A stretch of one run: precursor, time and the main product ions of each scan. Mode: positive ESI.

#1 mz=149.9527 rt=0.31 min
103.0611 11
107.0457 12
107.9592 12
110.0100 16
117.0562 11
119.0480 19
121.0601 13
131.9266 12
133.0937 13
135.0672 100

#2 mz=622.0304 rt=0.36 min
147.9948 7
225.9272 6
229.9346 5
288.9247 9
373.9614 7
477.9785 10
544.9590 5
562.7666 5
577.1124 6
622.0287 100

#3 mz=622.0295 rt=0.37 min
186.9654 5
188.9772 8
204.9733 10
243.9414 8
329.9567 7
393.9394 6
394.0332 6
455.9775 8
476.0068 6
622.0288 100

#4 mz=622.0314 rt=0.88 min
162.9743 11
245.9408 10
269.9386 10
350.9721 10
361.1755 9
393.9685 9
450.4078 11
540.0076 17
558.0065 10
622.0232 100

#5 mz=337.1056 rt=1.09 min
192.9409 7
211.9755 8
233.0472 18
240.0054 12
265.0798 14
274.0268 10
287.8836 10
313.2036 9
325.8965 11
337.1034 100

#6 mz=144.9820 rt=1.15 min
97.0064 5
103.9574 9
121.9300 3
121.9656 96
122.0653 4
123.9632 9
131.9618 56
132.9789 3
133.9593 9
144.9809 100

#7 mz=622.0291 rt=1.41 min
117.0343 6
188.9599 6
204.0010 5
331.9540 5
343.2129 5
351.9570 8
475.9951 7
562.9382 5
572.2487 5
622.0312 100

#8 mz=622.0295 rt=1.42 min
155.9455 8
193.0215 8
245.9379 8
269.9337 8
331.9516 13
373.9881 11
431.0916 8
505.7890 9
539.9953 11
622.0284 100

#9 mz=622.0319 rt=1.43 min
208.9339 8
208.9652 9
246.9199 9
247.9339 15
393.9663 13
395.9639 9
475.9957 10
477.9935 8
497.7734 8
622.0335 100

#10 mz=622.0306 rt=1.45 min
123.9914 9
227.9409 8
246.9259 6
362.0020 6
393.9676 11
395.9900 7
431.7459 6
457.9763 7
540.0018 11
622.0272 100

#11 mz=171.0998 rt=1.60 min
88.0779 9
114.9622 9
128.9520 8
129.0728 8
129.9768 9
145.1033 16
147.9912 8
165.0257 12
168.0556 8
171.0978 100

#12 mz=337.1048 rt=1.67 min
249.0265 71
255.0709 90
263.0692 87
277.0934 61
284.9726 71
291.0504 71
314.8846 97
318.9208 90
321.2411 74
331.2171 100

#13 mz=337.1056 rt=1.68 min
89.0603 5
135.0684 6
192.1392 5
204.0572 7
207.1039 5
248.0333 7
285.1299 6
287.0470 7
319.0469 7
337.1082 100

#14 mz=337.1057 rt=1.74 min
177.0519 9
251.1592 6
265.0327 5
267.9656 6
269.9855 6
287.0991 6
297.9547 6
312.0709 6
324.4042 5
337.1046 100

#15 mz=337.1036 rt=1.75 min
113.0664 11
172.9961 9
178.0446 9
191.0325 9
216.8292 7
315.0704 8
328.3838 9
333.0204 8
335.1393 8
337.1045 100

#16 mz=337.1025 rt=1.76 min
149.0568 5
189.0404 5
196.9587 6
198.0049 6
267.0982 4
275.1458 6
284.8843 6
289.0510 7
315.0064 5
337.1061 100

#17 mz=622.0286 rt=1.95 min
163.0775 8
167.9427 7
225.9290 6
280.9554 6
349.9658 8
413.9588 8
477.9854 14
540.0035 8
558.0455 7
622.0276 100

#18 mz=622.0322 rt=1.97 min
177.0489 78
245.9371 98
264.9543 73
325.0864 78
417.0929 63
455.9712 93
486.8310 83
524.8788 100
540.0038 66
561.7244 78

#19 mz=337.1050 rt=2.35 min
105.0350 7
106.0390 6
231.0599 6
241.9323 6
274.2069 7
285.2244 6
310.1161 7
327.9041 8
331.0459 6
337.1043 100

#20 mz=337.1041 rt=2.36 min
172.9705 8
180.0782 7
208.9879 6
243.0307 6
266.9979 11
286.0350 8
314.1676 10
328.3581 7
334.0578 11
337.1064 100

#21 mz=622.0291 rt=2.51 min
210.9177 6
252.0671 6
269.9400 13
353.2095 6
463.5217 7
470.1168 6
540.0085 7
550.4205 8
558.0244 9
622.0276 100

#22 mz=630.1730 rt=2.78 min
147.0677 24
177.0532 25
303.0881 100
304.0876 23
331.1004 24
341.0347 19
377.0594 20
449.1531 20
476.1157 49
630.1696 43

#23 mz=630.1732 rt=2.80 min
153.0201 64
252.0548 36
303.0862 100
331.1001 34
332.1040 29
386.0290 29
449.1580 35
450.1797 25
475.1053 33
627.3549 30

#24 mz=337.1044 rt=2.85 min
185.0545 6
250.0447 10
287.9456 7
290.8804 7
295.0383 6
303.9303 8
316.9274 8
323.3988 6
332.9170 8
337.1059 100

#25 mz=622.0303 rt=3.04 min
179.0085 9
185.9458 7
227.9293 8
285.9567 12
333.9415 7
451.0346 9
455.9935 8
540.0195 10
558.0402 7
622.0276 100

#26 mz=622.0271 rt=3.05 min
146.9478 8
211.9421 9
451.9852 9
459.9762 9
475.9911 8
515.0848 14
541.4442 8
543.7673 8
558.0219 11
622.0253 100

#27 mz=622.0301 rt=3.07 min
228.9759 11
331.9557 9
352.9550 9
362.8906 9
393.9852 9
403.0597 10
413.9862 11
539.9899 14
558.0177 9
622.0273 100

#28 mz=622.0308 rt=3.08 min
242.9382 8
289.9366 10
290.8983 8
290.9208 6
292.9308 7
391.9399 6
464.7914 7
477.9943 6
540.0005 12
622.0322 100

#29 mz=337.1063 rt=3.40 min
80.9504 8
194.9460 12
207.1146 9
225.0029 9
255.0581 12
274.8420 8
294.9695 7
337.1038 100

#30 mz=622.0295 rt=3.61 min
227.9255 10
243.9124 7
329.9508 6
384.9432 7
392.0278 6
475.9987 7
477.9886 10
507.5670 8
558.0197 13
622.0270 100

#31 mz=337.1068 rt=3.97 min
137.0551 5
167.0388 6
191.0386 6
194.9504 5
204.8882 6
220.0591 11
294.0073 5
297.9854 5
314.9849 6
337.1037 100

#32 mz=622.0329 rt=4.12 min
212.9091 11
227.9182 13
270.9379 13
331.9566 12
376.9090 11
435.8992 17
539.7864 12
540.0051 14
558.1202 13
622.0308 100

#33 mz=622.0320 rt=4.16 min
178.9823 9
225.9291 6
229.9183 7
243.9391 6
291.9478 8
327.9313 6
421.0927 7
475.9899 9
540.0060 19
622.0312 100

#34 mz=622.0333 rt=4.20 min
223.9975 8
228.9156 22
247.9342 8
290.9260 11
292.9176 8
308.9571 13
391.9826 9
392.0348 8
512.4013 8
622.0273 100

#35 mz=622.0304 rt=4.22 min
98.9861 7
225.9317 10
246.9191 12
316.9460 8
331.9557 11
387.8156 6
415.9700 9
540.0071 7
544.9454 8
622.0295 100

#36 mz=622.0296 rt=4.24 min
239.9481 8
252.9306 13
274.9240 11
323.8055 8
399.9903 10
414.4151 10
415.9667 8
540.0145 14
558.0369 16
622.0280 100

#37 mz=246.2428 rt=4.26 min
140.0051 12
172.0196 7
173.0006 6
174.0760 7
189.0364 7
201.9131 7
226.1682 8
228.0158 6
231.0848 8
246.2458 100

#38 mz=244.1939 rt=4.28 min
115.0094 13
148.0009 11
163.1486 14
178.9996 19
193.0682 12
208.1768 15
213.9624 11
226.1802 100
227.1847 12
229.9812 12

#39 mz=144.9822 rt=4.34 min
103.9557 6
104.0059 4
120.0085 3
121.9660 100
122.9680 3
123.9581 3
131.9614 49
132.9679 4
133.9530 2
144.9811 56

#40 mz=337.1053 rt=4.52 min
115.0057 7
188.0143 11
240.0229 11
260.9717 10
273.8210 11
291.8711 12
297.8810 10
315.8988 9
329.9857 8
337.1036 100

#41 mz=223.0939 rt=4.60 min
107.0877 8
118.9202 9
140.8825 8
141.9573 9
153.9607 9
157.9718 15
169.0943 9
202.0720 8
219.7840 8
223.0971 100

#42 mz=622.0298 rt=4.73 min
261.9377 10
336.9573 11
369.8454 12
389.9008 10
425.0931 11
467.2171 12
472.8816 12
540.0023 14
593.4633 10
622.0324 100

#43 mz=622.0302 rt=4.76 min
129.0503 10
229.9287 19
245.9356 19
266.9333 11
285.9638 14
288.9249 14
455.9933 20
456.9992 11
475.9897 18
622.0260 100

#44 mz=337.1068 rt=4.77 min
158.9609 12
188.0137 10
212.0551 12
295.8433 12
295.9365 11
312.0067 11
312.8973 16
321.6743 10
322.8780 15
337.1047 100

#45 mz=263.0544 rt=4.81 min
147.0432 15
178.9923 14
194.0225 12
223.0659 21
226.1284 12
230.0249 11
235.9548 14
239.9223 13
239.9675 18
263.0558 100

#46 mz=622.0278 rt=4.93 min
206.9619 88
311.9849 79
330.8774 100
332.9629 91
351.9646 91
412.9499 91
455.4764 91
518.8008 82
523.1376 73
538.8208 76

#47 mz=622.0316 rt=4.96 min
243.9466 10
247.9331 7
263.9525 8
267.9470 10
278.0956 7
290.9904 7
540.0080 14
582.7916 11
619.9683 8
622.0282 100

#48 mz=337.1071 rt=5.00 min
138.9991 8
199.8786 10
203.0131 11
239.1311 9
251.9639 15
266.9389 12
287.0989 9
297.0449 11
299.8290 9
337.1082 100

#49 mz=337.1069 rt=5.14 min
140.9988 10
169.8951 11
194.0378 10
200.8566 11
252.9355 9
258.8893 13
271.8672 10
272.9927 10
334.8520 8
337.1019 100

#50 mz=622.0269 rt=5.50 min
228.9168 10
245.9374 8
249.9369 8
289.9345 9
392.9721 8
446.9304 8
477.9952 14
488.1877 11
545.4336 8
622.0267 100

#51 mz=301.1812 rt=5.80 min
109.1020 31
178.0965 22
254.1616 29
272.0523 25
272.1632 75
281.1703 78
282.1700 27
290.1702 100
291.6781 22
299.1808 24

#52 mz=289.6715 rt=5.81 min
195.1034 28
215.0033 29
215.1011 37
218.1175 42
221.1351 30
224.7614 30
252.1264 40
267.1294 29
279.1588 36
281.1682 100

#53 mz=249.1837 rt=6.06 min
123.0479 12
166.0000 11
182.9104 11
194.9051 12
212.9194 11
222.1597 11
224.9907 12
229.9176 12
241.0521 11
249.1844 100

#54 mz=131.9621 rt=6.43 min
101.0094 10
103.9479 8
107.9416 6
117.0463 9
120.0229 11
121.9363 7
121.9667 100
122.9528 6
123.9610 12
131.9594 38

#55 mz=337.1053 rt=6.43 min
210.0504 13
267.9772 9
305.1520 9
330.9328 7
337.1055 100

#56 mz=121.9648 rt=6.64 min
80.9294 100

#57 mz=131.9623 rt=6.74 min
86.0990 8
107.9588 9
117.9439 11
119.9365 7
121.9420 6
121.9656 100
122.9515 3
131.9597 55

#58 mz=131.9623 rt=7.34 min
102.8942 6
107.9416 4
114.9673 4
121.9157 3
121.9660 100
131.9603 22

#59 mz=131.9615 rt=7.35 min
91.9023 6
103.9348 5
110.0264 5
121.9642 100
122.9732 4
123.9648 6
131.9601 50

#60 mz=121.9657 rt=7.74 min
113.9708 6
121.9646 100

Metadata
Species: Citrus sinensis
Acquired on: maXis 4G
Sample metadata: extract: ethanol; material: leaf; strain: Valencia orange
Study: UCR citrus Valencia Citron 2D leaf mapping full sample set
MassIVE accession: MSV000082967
